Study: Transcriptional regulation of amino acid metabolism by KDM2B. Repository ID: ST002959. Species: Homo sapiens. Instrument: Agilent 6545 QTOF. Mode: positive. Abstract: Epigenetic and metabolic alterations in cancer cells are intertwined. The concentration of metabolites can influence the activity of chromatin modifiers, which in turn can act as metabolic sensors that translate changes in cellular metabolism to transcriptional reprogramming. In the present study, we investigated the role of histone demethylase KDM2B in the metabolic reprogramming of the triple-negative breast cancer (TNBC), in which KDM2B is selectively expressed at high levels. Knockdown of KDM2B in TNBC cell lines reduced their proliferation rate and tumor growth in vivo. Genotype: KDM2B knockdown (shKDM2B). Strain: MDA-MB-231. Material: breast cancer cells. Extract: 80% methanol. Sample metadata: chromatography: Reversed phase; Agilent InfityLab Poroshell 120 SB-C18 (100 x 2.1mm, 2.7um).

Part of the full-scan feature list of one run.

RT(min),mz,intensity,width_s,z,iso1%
7.56,679.640,6.0e5,5,-,-
7.56,594.057,4.9e5,5,1,17
7.56,594.809,3.5e5,4,-,-
7.56,404.220,2.3e5,4,2,41
7.57,149.117,7.5e5,4,-,-
7.57,592.782,3.2e5,4,2,65
7.57,437.238,2.1e5,4,-,-
7.57,594.937,1.9e5,4,-,-
7.58,279.170,7.9e5,4,1,15
7.60,261.035,4.4e5,5,-,-
7.62,260.185,4.3e5,4,-,-
7.62,320.170,3.0e5,50,-,-
7.62,292.138,2.9e5,16,-,-
7.62,985.702,2.3e5,4,-,-
7.62,244.154,2.2e5,43,-,-
7.62,985.504,2.0e5,4,-,-
7.62,581.822,1.8e5,4,-,-
7.62,167.106,1.8e5,75,-,-
7.63,953.695,1.5e6,5,-,-
7.63,952.690,1.2e6,6,-,-
7.63,595.936,1.2e6,5,2,55
7.63,681.497,1.0e6,5,-,-
7.63,680.780,7.6e5,5,1,32
7.63,1191.114,6.0e5,6,2,73
7.63,1190.861,5.5e5,5,2,123
7.63,595.809,5.1e5,4,-,-
7.63,596.561,3.7e5,6,-,-
7.63,1190.611,2.2e5,5,-,-
7.63,796.911,1.7e5,5,3,106
7.63,652.027,1.6e5,4,3,95
7.63,109.065,1.6e5,23,-,-
7.64,680.923,1.5e6,5,1,5
7.64,596.060,1.3e6,5,-,-
7.64,596.184,1.2e6,5,-,-
7.64,596.312,1.0e6,5,-,-
7.64,681.640,4.4e5,5,-,-
7.64,782.864,3.3e5,4,2,72
7.64,596.685,1.6e5,5,-,-
7.66,794.076,9.1e5,5,1,72
7.66,336.191,4.6e5,4,1,15
7.66,129.091,3.5e5,8,-,-
7.66,956.291,3.3e5,5,-,-
7.66,956.493,2.9e5,5,1,25
7.66,956.089,2.3e5,5,-,-
7.66,956.691,2.1e5,5,1,26
7.67,353.116,8.6e5,4,1,17
7.67,797.077,2.7e5,5,-,-
7.67,797.411,1.5e5,5,-,-
7.67,683.352,1.5e5,5,-,-
7.68,260.149,2.4e5,43,-,-
7.69,288.180,5.3e5,46,1,16
7.69,937.282,2.2e5,6,-,-
7.69,937.484,1.9e5,6,-,-
7.69,781.069,1.6e5,7,-,-
7.69,372.222,1.5e5,4,-,-
7.70,483.227,3.7e5,4,1,31
7.70,586.181,2.6e5,7,-,-
7.70,316.211,2.5e5,11,1,27
7.70,700.644,2.3e5,5,-,-
7.70,669.775,2.2e5,7,-,-
7.70,670.062,2.1e5,7,-,-
7.70,781.238,2.1e5,8,3,84
7.70,937.083,1.8e5,6,1,30
7.70,323.687,1.8e5,4,2,52
7.70,757.229,1.7e5,9,-,-
7.70,980.497,1.7e5,6,-,-
7.70,980.698,1.5e5,6,-,-
7.72,503.044,1.1e6,5,3,61
7.72,503.154,1.1e6,6,-,-
7.72,503.266,9.8e5,6,-,-
7.72,502.932,5.2e5,5,-,-
7.72,908.073,3.4e5,6,-,-
7.72,756.894,3.0e5,8,-,-
7.72,586.306,2.8e5,6,-,-
7.72,167.022,2.6e5,5,-,-
7.72,669.919,2.4e5,8,-,-
7.72,592.314,1.8e5,5,-,-
7.72,503.600,1.7e5,5,-,-
7.72,560.421,1.7e5,3,-,-
7.72,700.931,1.7e5,6,-,-
7.73,566.424,1.6e6,6,-,-
7.73,647.198,1.5e6,6,-,-
7.73,1130.340,1.2e6,6,-,-
7.73,566.551,7.3e5,6,1,27
7.73,567.923,5.1e5,6,-,-
7.73,503.489,4.6e5,4,-,-
7.73,567.799,4.3e5,8,2,35
7.73,568.048,4.0e5,7,-,-
7.73,756.729,2.6e5,7,3,97
7.73,669.633,2.4e5,8,-,-
7.73,649.197,2.2e5,4,-,-
7.73,586.054,2.1e5,6,-,-
7.73,586.431,2.0e5,6,-,-
7.73,560.171,1.9e5,4,-,-
7.73,560.294,1.7e5,6,-,-
7.73,781.405,1.7e5,6,-,-
7.73,644.195,1.6e5,4,-,-
7.73,1135.090,1.5e5,10,1,84
7.74,677.923,1.5e6,6,-,-
7.74,789.907,1.3e6,6,1,67
7.74,592.683,1.3e6,6,-,-
7.74,678.067,9.7e5,4,-,-
7.74,394.196,9.4e5,5,1,22
7.74,593.433,8.1e5,5,-,-
7.74,527.052,4.5e5,4,3,102
7.74,649.054,2.7e5,8,-,-
7.74,908.275,2.4e5,9,1,56
7.74,292.175,2.2e5,8,-,-
7.74,610.064,1.9e5,3,-,-
7.74,527.497,1.7e5,4,-,-
7.74,908.475,1.7e5,9,-,-
7.74,907.673,1.6e5,8,1,61
7.75,948.688,1.5e6,6,-,-
7.75,677.206,1.3e6,6,1,26
7.75,1184.610,1.3e6,4,2,105
7.75,947.687,1.3e6,6,-,-
7.75,1185.359,1.0e6,5,1,8
7.75,527.163,6.2e5,5,-,-
7.75,1184.359,5.2e5,6,-,-
7.75,593.559,4.7e5,4,-,-
7.75,341.115,4.6e5,4,-,-
7.75,527.276,4.3e5,5,-,-
7.75,109.101,3.3e5,16,-,-
7.75,648.769,3.0e5,8,-,-
7.75,907.872,3.0e5,6,1,32
7.75,1134.341,1.5e5,8,2,119
7.76,567.674,4.0e5,6,2,53
7.76,648.626,3.3e5,7,-,-
7.76,139.075,2.9e5,6,-,-
7.76,1134.589,1.9e5,8,-,-
7.76,648.485,1.9e5,7,1,57
7.76,700.501,1.6e5,8,-,-
7.77,648.912,4.2e5,6,-,-
7.77,333.684,2.0e5,4,-,-
7.77,526.941,1.9e5,8,-,-
7.77,593.683,1.9e5,6,-,-
7.77,130.159,1.9e5,24,-,-
7.80,357.088,7.0e5,5,1,21
7.80,584.933,4.2e5,4,3,88
7.80,595.060,3.6e5,5,-,-
7.80,466.049,3.2e5,3,1,21
7.80,951.490,3.0e5,8,-,-
7.80,600.371,2.5e5,3,-,-
7.80,679.923,2.2e5,8,-,-
7.80,435.030,2.1e5,5,-,-
7.80,756.397,2.0e5,6,-,-
7.80,876.895,1.9e5,4,2,88
7.80,419.057,1.7e5,5,-,-
7.80,1188.363,1.6e5,4,2,80
7.81,951.091,5.4e5,4,-,-
7.81,594.684,5.3e5,6,2,51
7.81,951.293,4.0e5,5,-,-
7.81,375.223,3.1e5,4,-,-
7.81,366.201,2.2e5,3,-,-
7.81,792.243,2.1e5,4,3,179
7.81,679.209,2.1e5,5,-,-
7.81,371.206,2.0e5,5,2,54
7.81,680.068,1.8e5,5,-,-
7.81,594.436,1.8e5,3,-,-
7.82,524.253,1.4e6,4,1,27
7.82,950.890,5.0e5,4,-,-
7.82,594.810,4.9e5,5,-,-
7.82,679.638,4.7e5,4,-,-
7.82,679.496,4.6e5,3,-,-
7.82,950.690,4.2e5,4,1,49
7.82,594.935,3.7e5,7,-,-
7.82,679.782,3.7e5,6,-,-
7.82,792.411,3.7e5,5,3,146
7.82,679.353,3.6e5,3,-,-
7.82,817.393,2.2e5,3,2,81
7.82,950.492,2.2e5,5,-,-
7.82,155.106,2.0e5,133,-,-
7.82,540.247,1.7e5,3,-,-
7.83,594.560,4.1e5,4,-,-
7.83,166.985,2.7e5,7,-,-
7.83,149.997,1.9e5,308,-,-
7.84,376.233,4.2e5,7,1,19
7.84,235.168,1.5e5,113,-,-
7.86,465.277,1.4e6,5,2,62
7.86,465.529,1.4e6,5,-,-
7.86,466.030,3.0e5,4,-,-
7.86,929.549,2.7e5,5,2,107
7.86,185.117,1.6e5,20,-,-
7.86,492.773,1.5e5,4,-,-
7.87,277.118,3.9e5,5,-,-
7.88,446.260,3.1e5,4,1,24
7.88,514.256,1.5e5,4,-,-
7.89,415.253,9.1e5,4,1,19
7.89,460.310,4.9e5,4,1,26
7.89,476.287,3.2e5,4,1,23
7.89,726.894,2.0e5,4,2,97
7.89,373.244,1.7e5,5,-,-
7.90,114.055,2.9e5,6,-,-
7.90,412.209,1.6e5,6,-,-
7.91,206.081,6.5e5,4,1,12
7.94,120.081,4.9e5,6,-,-
7.94,314.195,2.6e5,14,1,19
7.95,274.164,1.4e6,18,1,13
7.95,286.164,3.2e5,16,1,18
7.95,166.985,2.4e5,7,-,-
